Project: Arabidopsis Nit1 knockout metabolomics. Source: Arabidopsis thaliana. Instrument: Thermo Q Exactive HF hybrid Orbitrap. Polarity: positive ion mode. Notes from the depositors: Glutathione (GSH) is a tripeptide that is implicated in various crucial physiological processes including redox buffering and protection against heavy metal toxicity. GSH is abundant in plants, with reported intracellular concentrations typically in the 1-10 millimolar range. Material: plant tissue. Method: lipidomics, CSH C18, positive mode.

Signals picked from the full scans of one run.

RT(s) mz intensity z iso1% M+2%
4 149.0235 2.6e6 - - -
6 163.1329 1.4e6 - - -
12 163.1329 1.4e6 - - -
19 214.0992 7.8e5 - - -
23 160.0756 3.7e6 - - -
23 400.1457 3.4e6 - - -
23 438.0555 2.7e6 - - -
23 207.0588 2.7e6 - - -
23 202.1259 2.5e6 - - -
23 162.0405 1.9e6 - - -
23 380.0801 1.3e6 - - -
23 324.0935 1.1e6 - - -
23 194.0847 5.0e6 - - -
23 365.1053 4.4e6 - - -
23 149.0234 4.2e6 1 7 -
23 237.0692 3.1e6 - - -
23 433.1129 3.0e6 - - -
23 299.1160 2.9e6 - - -
23 236.1676 2.2e6 - - -
23 166.0533 1.7e6 - - -
23 180.0689 1.6e6 - - -
23 137.0631 1.6e6 - - -
23 213.0904 1.5e6 - - -
23 315.1217 1.4e6 - - -
23 197.0628 1.1e6 - - -
23 625.1758 9.2e5 - - -
23 159.0765 9.0e5 - - -
23 228.1074 6.8e5 - - -
23 256.1390 6.7e5 - - -
23 355.1176 6.0e5 - - -
23 145.0496 5.4e5 - - -
24 369.1184 5.2e6 - - -
24 381.0947 5.1e6 1 22 -
24 214.1549 4.4e6 - - -
24 185.0324 4.1e6 - - -
24 219.0267 3.8e6 - - -
24 218.0459 3.7e6 - - -
24 332.1341 3.7e6 - - -
24 277.0686 3.1e6 - - -
24 303.0842 3.0e6 - - -
24 591.1478 2.9e6 1 34 -
24 171.1492 2.8e6 - - -
24 360.1652 2.7e6 1 14 -
24 808.3028 2.7e6 - - -
24 321.0953 2.3e6 - - -
24 813.2581 2.2e6 - - -
24 180.0867 2.1e6 - - -
24 268.1041 2.0e6 - - -
24 136.0619 2.0e6 - - -
24 535.1813 1.7e6 - - -
24 249.0372 1.6e6 - - -
24 570.2186 1.6e6 1 28 -
24 307.0790 1.5e6 - - -
24 232.0406 1.5e6 - - -
24 319.0793 1.4e6 - - -
24 282.1548 1.4e6 - - -
24 373.1283 1.4e6 - - -
24 338.0637 1.3e6 - - -
24 298.0971 1.3e6 - - -
24 193.1259 1.2e6 - - -
24 634.1240 1.2e6 - - -
24 203.0526 1.1e6 - - -
24 387.1289 9.9e5 - - -
24 443.0948 9.9e5 - - -
24 362.0637 9.5e5 - - -
24 163.0753 8.7e5 - - -
24 437.0782 7.9e5 - - -
24 169.0584 7.9e5 - - -
24 230.1581 7.6e5 - - -
24 365.1208 7.5e5 - - -
24 363.0684 7.3e5 - - -
24 138.0550 7.3e5 - - -
24 398.1670 6.9e5 - - -
24 134.0812 6.7e5 - - -
24 540.2442 6.6e5 - - -
24 538.2286 6.4e5 - - -
24 600.2289 6.2e5 - - -
24 339.0846 6.1e5 - - -
24 601.1529 6.1e5 - - -
24 355.1786 5.9e5 - - -
24 154.1226 5.5e5 - - -
24 143.0816 5.4e6 1 7 -
24 441.1369 5.3e6 - - -
24 136.0792 5.3e6 - - -
24 337.0720 4.4e6 - - -
24 379.0427 3.4e6 1 18 -
24 617.1260 2.6e6 1 34 -
24 261.1559 2.5e6 - - -
24 192.1419 2.5e6 - - -
24 302.1346 2.1e6 - - -
24 146.0925 2.0e6 - - -
24 313.0321 1.7e6 - - -
24 291.0841 1.6e6 - - -
24 293.1822 1.3e6 - - -
24 263.0164 1.2e6 - - -
24 364.0831 1.1e6 - - -
24 373.0795 1.1e6 - - -
24 558.2814 1.0e6 - - -
24 442.7693 8.7e5 - - -
24 164.0740 8.3e5 - - -
